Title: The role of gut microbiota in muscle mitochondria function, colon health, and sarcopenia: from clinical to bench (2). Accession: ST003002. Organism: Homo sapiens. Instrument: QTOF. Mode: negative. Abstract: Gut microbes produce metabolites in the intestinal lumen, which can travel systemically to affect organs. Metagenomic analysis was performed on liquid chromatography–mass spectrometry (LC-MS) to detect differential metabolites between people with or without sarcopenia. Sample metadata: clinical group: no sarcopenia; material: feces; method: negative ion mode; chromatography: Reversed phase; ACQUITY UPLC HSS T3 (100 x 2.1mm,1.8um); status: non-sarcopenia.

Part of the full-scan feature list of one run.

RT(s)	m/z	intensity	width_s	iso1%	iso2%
111	225.088	3.3e3	4	14	10
112	241.083	2.4e3	3	-	-
113	173.082	1.5e3	4	-	-
113	277.060	1.4e3	3	-	-
116	173.045	2.0e4	4	5	-
116	129.056	2.4e3	4	-	-
116	297.910	1.3e3	4	-	-
122	131.035	3.2e4	3	4	-
122	87.046	1.5e4	4	4	-
122	255.899	2.7e3	4	-	-
122	293.873	1.9e3	4	-	-
122	257.897	1.6e3	4	-	-
122	291.877	2.0e3	4	-	-
122	113.025	1.8e3	4	-	-
123	218.103	1.8e4	3	8	-
128	143.865	2.3e3	100	-	-
131	229.155	4.7e3	4	12	-
131	236.056	1.4e3	5	-	-
132	216.088	1.7e3	4	-	-
135	142.033	1.4e3	4	-	-
136	160.041	1.7e3	3	-	-
139	254.067	1.7e3	3	-	-
139	184.062	2.3e3	3	-	-
140	195.053	5.2e3	3	10	-
141	271.082	1.8e3	3	-	-
141	123.045	1.3e3	4	-	-
142	208.114	4.6e3	3	17	-
143	203.083	2.8e3	4	16	-
143	407.134	1.8e3	3	25	-
144	229.156	1.4e3	4	-	-
145	131.071	1.5e4	3	7	-
145	145.051	1.3e4	3	6	-
145	101.061	2.3e3	3	-	-
145	83.051	2.1e3	3	-	-
145	254.067	1.7e3	3	-	-
146	198.033	3.6e3	3	-	-
148	141.868	3.7e3	150	-	-
148	269.066	1.3e3	3	-	-
149	158.082	1.5e3	3	-	-
152	143.071	3.7e3	3	-	-
152	145.051	2.3e3	3	-	-
153	144.045	1.4e3	4	-	-
157	209.067	1.1e4	3	9	-
157	165.056	9.0e3	4	10	-
157	209.046	6.3e3	4	12	-
159	409.149	1.3e3	3	-	-
162	157.087	4.2e3	3	8	-
162	325.007	1.7e3	3	-	-
163	145.051	1.4e3	3	-	-
167	243.171	1.4e3	4	-	-
168	137.061	9.3e3	3	8	-
168	181.050	7.9e3	3	11	-
168	341.892	1.6e3	3	-	-
168	343.889	1.6e3	3	-	-
170	145.051	2.1e3	3	-	-
173	361.092	1.5e3	4	23	-
177	359.077	1.6e4	4	14	-
178	311.056	1.7e4	4	15	-
178	313.071	7.7e3	4	13	-
178	269.082	5.5e3	5	19	-
178	267.066	4.5e3	5	19	-
178	422.071	1.3e3	4	-	-
178	119.018	3.6e3	3	-	-
179	365.124	2.2e3	4	22	-
180	243.171	1.6e3	4	-	-
182	183.083	6.9e4	3	7	1
182	225.113	2.6e4	3	8	1
182	139.092	5.2e3	3	-	-
182	285.134	4.5e3	3	12	-
182	261.089	3.7e3	3	-	-
182	343.923	2.6e3	3	-	-
182	409.202	2.5e3	2	-	-
182	345.920	2.4e3	3	-	-
182	160.040	2.1e3	3	20	-
182	349.978	1.4e3	3	-	-
182	314.001	1.4e3	3	-	-
182	385.954	2.4e3	3	16	104
182	182.076	1.7e3	3	-	-
182	177.092	1.3e3	3	-	-
185	229.098	4.8e3	3	17	-
185	159.066	2.1e3	3	-	-
185	87.046	8.6e4	3	3	-
187	397.186	4.6e3	3	17	-
190	229.098	1.5e3	4	-	-
193	361.092	5.4e3	3	19	-
193	315.087	2.1e3	5	-	-
193	393.154	1.8e3	2	23	-
194	359.076	3.1e3	5	-	-
194	313.071	2.4e3	4	15	-
194	236.056	1.3e3	3	-	-
194	357.061	2.1e3	4	20	-
195	285.171	3.0e4	3	11	1
195	321.147	4.9e3	3	16	32
195	348.166	2.9e3	3	17	-
195	446.011	2.5e3	3	20	81
200	363.144	2.1e3	3	25	-
201	159.066	1.8e3	3	-	-
204	299.149	1.5e3	3	-	-
206	373.092	1.7e3	3	23	-
207	331.118	4.9e3	3	20	-
